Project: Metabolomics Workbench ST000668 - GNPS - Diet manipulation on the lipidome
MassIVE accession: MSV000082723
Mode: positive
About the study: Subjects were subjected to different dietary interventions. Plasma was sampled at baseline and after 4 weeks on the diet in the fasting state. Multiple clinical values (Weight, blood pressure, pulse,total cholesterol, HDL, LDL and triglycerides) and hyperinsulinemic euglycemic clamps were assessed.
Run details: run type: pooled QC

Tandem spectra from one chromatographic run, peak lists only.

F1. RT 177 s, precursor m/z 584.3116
	131.0858: 5
	159.0795: 36
	175.0146: 7
	184.0717: 12
	231.0777: 7
	253.1214: 4
	478.3273: 5
	483.1917: 10
	496.3385: 63
	496.4120: 5
	516.4424: 5
	534.4576: 7
	539.2526: 66
	552.4659: 6
	569.2277: 100
	584.3110: 71

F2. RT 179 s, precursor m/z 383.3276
	131.0845: 4
	211.0853: 4
	267.0114: 4
	268.9799: 7
	283.0325: 8
	284.9999: 18
	299.0618: 5
	303.0228: 5
	327.0550: 3
	345.0652: 5
	355.0666: 31
	355.0909: 4
	371.1043: 9
	371.2507: 4
	371.2820: 6
	371.3310: 5
	373.0731: 8
	383.3292: 100

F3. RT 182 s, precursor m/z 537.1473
	59.0606: 4
	125.0026: 8
	131.0906: 8
	163.1462: 7
	173.1331: 18
	175.1465: 7
	198.1837: 10
	209.2049: 5
	244.1969: 20
	371.0962: 7
	427.3081: 11
	431.3812: 100
	444.3727: 42
	444.3955: 23
	478.3899: 16

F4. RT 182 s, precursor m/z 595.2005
	59.0619: 11
	119.0857: 11
	133.0634: 13
	235.1476: 4
	263.1265: 23
	307.1158: 7
	397.2017: 15
	411.1772: 7
	431.3860: 6
	444.3791: 10
	531.2712: 100
	537.4056: 9
	548.3011: 5
	560.4847: 5
	595.2053: 5

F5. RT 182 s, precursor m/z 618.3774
	88.1126: 59
	245.2241: 12
	263.1273: 8
	263.2354: 24
	281.2447: 36
	299.2571: 51
	317.2675: 41
	397.1981: 13
	431.3820: 8
	531.2721: 100
	537.4101: 8
	561.4785: 16
	579.4961: 30
	597.3127: 18
	597.4484: 29
	597.5009: 21
	614.5330: 14
	618.3747: 46

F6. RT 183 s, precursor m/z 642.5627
	245.2251: 10
	263.1290: 8
	263.2368: 18
	281.2452: 30
	299.2581: 49
	317.2663: 45
	397.2002: 8
	531.2716: 100
	560.4794: 7
	561.4872: 18
	579.4954: 37
	597.3098: 13
	597.4478: 25
	597.5022: 27
	614.5313: 8
	618.3768: 56
	618.4774: 20
	642.5688: 47

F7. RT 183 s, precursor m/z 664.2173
	184.0726: 7
	263.1264: 6
	263.2350: 11
	281.2466: 16
	299.2565: 36
	317.2679: 29
	397.1983: 5
	531.2698: 57
	554.2426: 6
	561.4836: 7
	562.4960: 5
	579.4967: 24
	597.4452: 16
	597.5090: 12
	618.3781: 38
	618.4861: 11
	642.5651: 45
	664.2155: 100

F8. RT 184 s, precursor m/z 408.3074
	81.0182: 16
	124.0359: 14
	136.0723: 18
	149.0226: 81
	150.0916: 9
	175.1503: 10
	178.1193: 14
	193.1633: 11
	206.1480: 8
	221.1735: 20
	222.1775: 8
	228.1978: 12
	236.1593: 39
	250.1768: 100
	266.1724: 46
	362.3019: 10
	406.3002: 16
	408.3047: 72

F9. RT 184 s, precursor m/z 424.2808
	149.0228: 37
	164.1044: 10
	167.0326: 10
	175.1472: 9
	178.1191: 10
	180.0988: 9
	206.1511: 14
	220.1654: 10
	228.1936: 17
	236.1602: 46
	250.1764: 100
	252.1367: 10
	266.1715: 37
	341.2313: 12
	362.3005: 16
	406.2930: 16
	408.3066: 59
	424.2814: 15

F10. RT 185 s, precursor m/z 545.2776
	229.0014: 4
	263.1280: 9
	307.1160: 4
	397.1996: 10
	411.1781: 5
	435.1691: 12
	531.2724: 100

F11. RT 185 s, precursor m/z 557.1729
	183.0409: 5
	229.0006: 9
	263.1259: 5
	358.0647: 5
	372.1060: 5
	373.0978: 6
	374.0965: 10
	397.1987: 8
	411.1786: 4
	435.1673: 26
	531.2722: 100
	545.2781: 8
	545.4193: 12

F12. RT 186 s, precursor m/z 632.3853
	225.0606: 6
	229.0017: 7
	263.1296: 5
	356.0717: 6
	357.0700: 7
	358.0705: 6
	372.1010: 11
	373.0958: 10
	374.0992: 21
	397.2013: 11
	435.1682: 25
	531.2708: 100
	540.2567: 9
	545.2819: 6
	545.4114: 10
	557.1742: 7
	557.4515: 9

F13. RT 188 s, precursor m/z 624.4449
	165.0899: 54
	367.2805: 48
	431.3866: 100
	473.3587: 9
	532.2750: 40
	559.4719: 16
	577.3323: 19
	577.4789: 24
	607.4180: 12
	624.4442: 54

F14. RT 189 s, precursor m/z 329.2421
	149.1332: 2
	152.0611: 12
	177.0070: 8
	267.1594: 10
	327.0760: 14
	327.1999: 4
	327.2859: 16
	327.3007: 7
	329.2438: 100

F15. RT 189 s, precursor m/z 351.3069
	137.1363: 1
	235.2406: 2
	253.2514: 6
	271.2596: 3
	277.2802: 2
	284.2955: 2
	302.2947: 4
	327.0840: 9
	327.1896: 2
	327.2895: 22
	327.3178: 2
	328.0779: 3
	329.2402: 29
	329.2966: 2
	345.2095: 2
	345.2890: 1
	345.3056: 3
	351.3077: 100

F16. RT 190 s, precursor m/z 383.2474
	253.2516: 18
	271.2605: 5
	327.2888: 100
	341.2353: 28
	345.2985: 48
	351.3090: 15
	359.2455: 14
	362.3242: 7
	383.2525: 16

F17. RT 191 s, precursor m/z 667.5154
	223.0631: 11
	285.0099: 6
	299.0606: 10
	327.2193: 12
	327.2881: 10
	341.2367: 37
	345.2311: 9
	345.3000: 8
	355.0690: 22
	359.2458: 23
	371.1008: 42
	383.2509: 7
	383.2833: 9
	496.3395: 29
	554.1749: 6
	554.2577: 100
	607.4966: 41
	667.5163: 93

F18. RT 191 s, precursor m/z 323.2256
	56.9726: 31
	264.1549: 100

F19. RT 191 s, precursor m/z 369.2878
	323.2531: 3
	341.2368: 57
	359.2482: 21
	369.2865: 100

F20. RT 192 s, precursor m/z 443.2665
	149.0232: 100
	167.0328: 12
	191.0719: 6
	279.1573: 5
	323.2232: 7
	341.2353: 43
	359.2472: 22
	369.2867: 51
	383.2479: 9
	383.2787: 10
	391.2833: 8
	401.2552: 5
	401.2971: 5
	443.2661: 10

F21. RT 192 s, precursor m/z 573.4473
	149.0228: 72
	167.0338: 21
	191.0720: 12
	209.0815: 20
	323.2284: 30
	327.2169: 13
	341.2355: 100
	342.7239: 12
	345.2335: 21
	359.2458: 72
	369.2874: 74
	383.2770: 39
	391.2794: 24
	401.2918: 25
	402.3072: 14
	443.2628: 38
	443.3325: 18
	573.4460: 81

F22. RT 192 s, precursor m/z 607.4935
	219.1736: 94
	220.1756: 21
	221.1801: 7
	559.4641: 8
	573.4447: 4
	577.4768: 6
	580.3730: 6
	597.3962: 66
	597.4430: 13
	599.4064: 10
	599.4616: 100
	607.5004: 5

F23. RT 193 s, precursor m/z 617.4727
	219.1723: 83
	220.1777: 19
	221.1819: 5
	337.2366: 6
	341.2318: 18
	359.2455: 8
	559.4598: 5
	573.4417: 10
	577.4844: 7
	597.3992: 65
	597.4443: 10
	599.4065: 18
	599.4606: 100
	607.4931: 16
	617.4750: 37

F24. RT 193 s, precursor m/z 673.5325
	329.2418: 17
	339.2499: 12
	597.3993: 8
	599.4627: 15
	617.4724: 10
	618.3279: 18
	619.3327: 11
	619.4898: 100
	673.5336: 11

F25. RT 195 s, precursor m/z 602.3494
	219.1738: 4
	368.2847: 66
	384.1900: 4
	602.3548: 100

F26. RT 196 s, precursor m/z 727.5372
	327.2205: 7
	341.2350: 9
	345.2297: 5
	359.2465: 5
	368.2841: 6
	383.2488: 8
	443.2665: 21
	602.3550: 78
	602.4813: 10
	607.4940: 15
	667.5161: 100
	727.5475: 14

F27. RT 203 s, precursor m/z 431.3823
	149.0234: 56
	163.1477: 7
	167.0339: 9
	175.1482: 9
	178.1211: 7
	206.1518: 9
	220.1673: 8
	228.1949: 21
	236.1610: 49
	244.1897: 13
	250.1769: 92
	266.1715: 25
	279.1575: 10
	334.3074: 7
	362.3014: 27
	391.2830: 47
	408.3077: 49
	431.3831: 100

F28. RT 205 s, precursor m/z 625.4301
	175.1461: 4
	193.1583: 4
	228.1925: 10
	342.2417: 7
	360.2489: 6
	384.2751: 4
	427.3778: 4
	444.2471: 5
	444.3361: 11
	444.3773: 89
	625.4287: 100

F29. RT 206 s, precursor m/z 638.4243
	59.0629: 10
	342.2361: 5
	354.1895: 4
	444.3786: 41
	582.2802: 11
	625.3090: 5
	625.4300: 100
	625.5561: 7
	638.4246: 25

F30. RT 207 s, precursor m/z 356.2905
	59.0721: 7
	149.0234: 62
	154.0707: 5
	159.0007: 10
	173.0530: 13
	177.0067: 25
	177.0413: 64
	195.0151: 49
	195.0517: 27
	219.0389: 6
	219.0529: 16
	237.0670: 9
	237.0804: 12
	279.0935: 100
	356.2899: 58

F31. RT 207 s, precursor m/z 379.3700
	149.0223: 8
	177.0434: 5
	195.0155: 5
	219.0560: 15
	219.0883: 5
	237.0605: 5
	279.0928: 26
	279.1124: 5
	356.2914: 31
	367.1990: 4
	367.2802: 100
	379.3646: 6

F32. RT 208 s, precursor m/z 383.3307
	177.0070: 6
	195.0185: 9
	219.0559: 13
	237.0618: 6
	237.1023: 7
	279.0847: 4
	279.0974: 16
	293.0258: 7
	341.2321: 5
	356.2936: 22
	367.2805: 100
	379.2772: 7
	379.3690: 14
	383.3286: 60

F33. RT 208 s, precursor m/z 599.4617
	219.0554: 6
	219.0875: 4
	220.1780: 3
	237.0665: 6
	237.1020: 7
	279.0935: 11
	321.2348: 14
	356.2925: 14
	367.2801: 57
	367.3064: 3
	379.2804: 4
	379.3656: 8
	383.2464: 6
	383.2981: 5
	383.3305: 62
	546.4930: 6
	564.5089: 6
	599.4592: 100

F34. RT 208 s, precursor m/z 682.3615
	279.0935: 3
	321.2409: 5
	353.1870: 2
	356.2902: 4
	367.2810: 19
	383.3296: 17
	525.2153: 3
	546.4898: 3
	581.2745: 5
	599.4605: 60
	637.3411: 33
	682.3622: 100

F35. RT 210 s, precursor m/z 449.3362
	59.0625: 68
	149.0223: 100
	167.0326: 16
	191.0694: 5
	209.0782: 8
	279.1586: 13
	284.2942: 8
	391.2814: 49
	436.3390: 21
	449.3326: 11

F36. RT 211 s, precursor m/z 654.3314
	184.0722: 7
	391.2822: 12
	436.3394: 9
	449.3325: 4
	478.3917: 8
	552.4011: 25
	637.3160: 100
	654.3314: 17

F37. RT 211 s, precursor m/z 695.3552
	391.2834: 7
	436.3410: 5
	478.3870: 4
	552.4023: 15
	581.2710: 10
	637.3166: 100
	654.3353: 13
	695.3546: 8

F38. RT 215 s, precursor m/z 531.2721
	119.0854: 17
	133.0641: 5
	184.0730: 11
	301.1388: 7
	413.2647: 100
	524.3676: 36
	531.2711: 16

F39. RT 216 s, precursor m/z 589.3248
	59.0624: 17
	184.0699: 6
	301.1399: 5
	397.1960: 6
	413.2650: 100
	524.3676: 36
	531.2728: 35
	531.3772: 4
	589.3260: 24

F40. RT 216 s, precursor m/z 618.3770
	88.1116: 9
	184.0717: 6
	228.2682: 6
	301.1436: 4
	413.2647: 100
	506.3636: 6
	524.3685: 44
	531.2681: 35
	531.4267: 5
	589.2269: 4
	589.3256: 52
	589.3636: 5
	589.4250: 5
	589.4793: 6
	618.3786: 42

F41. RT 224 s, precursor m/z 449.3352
	59.0625: 100
	149.0232: 38
	167.0330: 9
	279.1575: 9
	381.2961: 24
	391.2830: 64
	423.3425: 9
	436.3409: 66
	449.3365: 21

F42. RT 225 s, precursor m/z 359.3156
	57.0729: 10
	59.0638: 12
	71.0823: 7
	123.1227: 8
	128.9536: 18
	131.0827: 8
	153.0671: 25
	267.2643: 39
	285.2816: 15
	299.3204: 12
	313.1978: 13
	314.2253: 13
	316.9607: 13
	341.3019: 100
	341.3282: 10
	342.0970: 79
	342.1245: 10
	359.3128: 81

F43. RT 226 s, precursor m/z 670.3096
	341.3043: 6
	359.3096: 5
	541.1551: 11
	597.2188: 25
	653.2786: 100
	653.3604: 9
	670.3046: 20

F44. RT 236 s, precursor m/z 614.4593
	177.0902: 30
	341.0917: 11
	358.3061: 100
	381.2964: 20
	381.3820: 18
	614.4575: 45

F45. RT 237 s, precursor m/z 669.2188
	59.0623: 15
	358.3070: 7
	371.1014: 4
	614.4646: 9
	656.2239: 100
	669.2202: 21

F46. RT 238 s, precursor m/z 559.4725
	149.0230: 100
	150.0265: 88
	151.0273: 63
	167.0342: 13
	168.0382: 15
	169.0376: 13
	191.0715: 5
	192.0738: 11
	193.0749: 8
	209.0883: 5
	210.0807: 12
	280.1618: 6
	281.1679: 5
	371.2948: 4
	393.2896: 38
	559.4724: 17

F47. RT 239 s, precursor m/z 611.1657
	279.2316: 70
	393.2935: 5
	523.4511: 6
	541.4554: 14
	559.4703: 100
	576.4950: 72

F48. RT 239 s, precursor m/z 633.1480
	184.0733: 8
	279.2306: 27
	358.0644: 3
	371.1019: 3
	372.1003: 4
	374.1014: 3
	375.0945: 3
	376.0888: 3
	393.2918: 4
	447.3509: 3
	523.4485: 3
	541.4581: 7
	559.3585: 4
	559.4712: 60
	576.4086: 4
	576.4954: 36
	598.1599: 3
	633.1479: 100

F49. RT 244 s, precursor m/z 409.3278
	149.0230: 100
	150.0263: 44
	167.0336: 13
	168.0369: 7
	280.1619: 6
	312.3252: 63
	392.2865: 35
	409.3273: 12

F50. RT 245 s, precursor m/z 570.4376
	133.0632: 11
	177.0901: 88
	297.2775: 17
	312.3248: 37
	315.3022: 12
	333.3170: 9
	351.3257: 21
	371.2086: 17
	392.2859: 37
	409.3259: 17
	414.2671: 8
	415.2697: 22
	430.2416: 10
	430.3886: 100
	439.3389: 30
	456.3684: 18
	553.4708: 7
	570.4352: 88

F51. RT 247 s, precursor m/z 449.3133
	59.0631: 100
	413.2637: 94
	415.2715: 15

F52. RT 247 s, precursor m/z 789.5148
	301.1416: 4
	413.2631: 100
	415.2714: 12
	449.3344: 42
	789.5143: 51

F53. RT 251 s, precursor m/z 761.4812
	179.1063: 5
	219.1739: 100
	326.3411: 33
	744.4537: 8
	761.4807: 100

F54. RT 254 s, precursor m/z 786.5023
	59.0625: 9
	184.0728: 4
	750.4419: 34
	773.5178: 100

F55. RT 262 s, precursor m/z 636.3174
	589.2823: 10
	619.2922: 100
	636.3182: 10

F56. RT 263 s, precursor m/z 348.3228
	149.1358: 5
	284.3010: 16
	326.3387: 100
	338.2761: 7
	338.3410: 41

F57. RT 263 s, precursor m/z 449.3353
	59.0628: 100
	326.3396: 26
	338.3344: 6
	348.3263: 5
	350.3385: 18
	449.3316: 6

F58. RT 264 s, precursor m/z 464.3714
	57.0835: 5
	74.0997: 30
	151.1028: 6
	264.1689: 7
	284.2928: 17
	303.3062: 9
	309.2344: 5
	326.3354: 100
	338.2787: 11
	338.3361: 22
	338.3487: 11
	348.3245: 24
	350.3393: 65
	449.3333: 80
	449.3679: 10

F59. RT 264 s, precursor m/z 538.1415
	171.1385: 5
	223.0621: 100
	225.0431: 41
	281.0469: 9
	283.0324: 7
	284.2943: 5
	297.0834: 12
	299.0597: 99
	326.3419: 85
	338.3399: 29
	348.3256: 16
	350.3394: 55
	449.3398: 41
	449.3699: 9
	464.3848: 18
	521.1104: 33
	521.1355: 16
	538.1383: 22

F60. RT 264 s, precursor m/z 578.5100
	223.0629: 100
	225.0414: 55
	227.0191: 7
	297.0804: 11
	299.0597: 87
	321.3073: 5
	326.3411: 53
	338.3432: 16
	350.3391: 36
	449.3407: 22
	449.3925: 9
	464.3649: 10
	521.1119: 27
	525.4739: 6
	538.1424: 12
	538.3952: 13
	561.4828: 22
	578.5099: 7

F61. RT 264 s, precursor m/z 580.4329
	184.0697: 14
	223.0639: 88
	225.0410: 38
	299.0600: 100
	326.3403: 51
	338.3398: 14
	341.1062: 9
	348.3259: 9
	350.3429: 35
	449.3379: 44
	521.1102: 14
	525.4772: 9
	538.1572: 14
	538.4317: 9
	543.4749: 21
	561.4835: 58
	578.5188: 18
	580.4324: 100

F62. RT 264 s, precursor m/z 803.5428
	184.0727: 82
	223.0623: 5
	299.0606: 6
	326.3399: 4
	350.3428: 4
	413.2657: 31
	449.3388: 4
	561.4833: 4
	580.4290: 14
	647.5092: 100
	803.5356: 8

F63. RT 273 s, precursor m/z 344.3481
	303.3048: 9
	321.3144: 17
	338.3411: 100
	344.3497: 29

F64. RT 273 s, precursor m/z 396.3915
	59.0632: 70
	303.3048: 10
	321.3150: 18
	338.3401: 100
	361.3258: 77
	396.3904: 6

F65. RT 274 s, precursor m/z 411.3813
	303.3045: 9
	321.3133: 14
	338.3402: 100
	361.3250: 82
	396.3930: 5
	411.3806: 5

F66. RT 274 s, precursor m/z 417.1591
	147.1145: 5
	303.3073: 6
	321.3137: 18
	338.3395: 100
	361.0929: 4
	361.3251: 71
	396.3929: 7
	411.3838: 6
	417.1535: 24

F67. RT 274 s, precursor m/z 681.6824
	184.0733: 34
	344.3499: 100
	417.1576: 4
	509.1812: 6
	565.2450: 5
	621.3075: 34
	638.3309: 5
	673.5248: 69
	681.6808: 23

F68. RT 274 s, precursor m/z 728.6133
	149.0230: 12
	184.0728: 5
	279.1579: 4
	344.3485: 100
	391.2815: 28
	621.3040: 18
	673.5208: 31
	681.6755: 18

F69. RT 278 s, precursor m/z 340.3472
	55.0573: 16
	56.0598: 2
	57.0756: 16
	69.0761: 18
	71.0837: 4
	135.1359: 6
	136.1212: 9
	340.3523: 100

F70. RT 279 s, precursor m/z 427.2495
	340.3505: 11
	360.3232: 100
	383.3297: 11
	383.3961: 10
	427.2541: 4

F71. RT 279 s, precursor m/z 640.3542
	360.3241: 10
	510.1885: 7
	511.1916: 13
	567.2531: 12
	623.3169: 100

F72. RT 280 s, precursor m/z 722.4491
	102.1285: 13
	621.3086: 8
	708.4130: 100

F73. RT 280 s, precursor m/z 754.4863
	417.1580: 18
	621.3082: 18
	708.4123: 70
	722.4282: 100
	754.4915: 4

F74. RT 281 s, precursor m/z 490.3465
	215.1434: 5
	223.0522: 7
	271.2068: 7
	279.1148: 10
	305.0339: 7
	335.1769: 15
	361.0952: 13
	361.1922: 5
	417.1574: 100
	417.2540: 5
	473.3150: 14
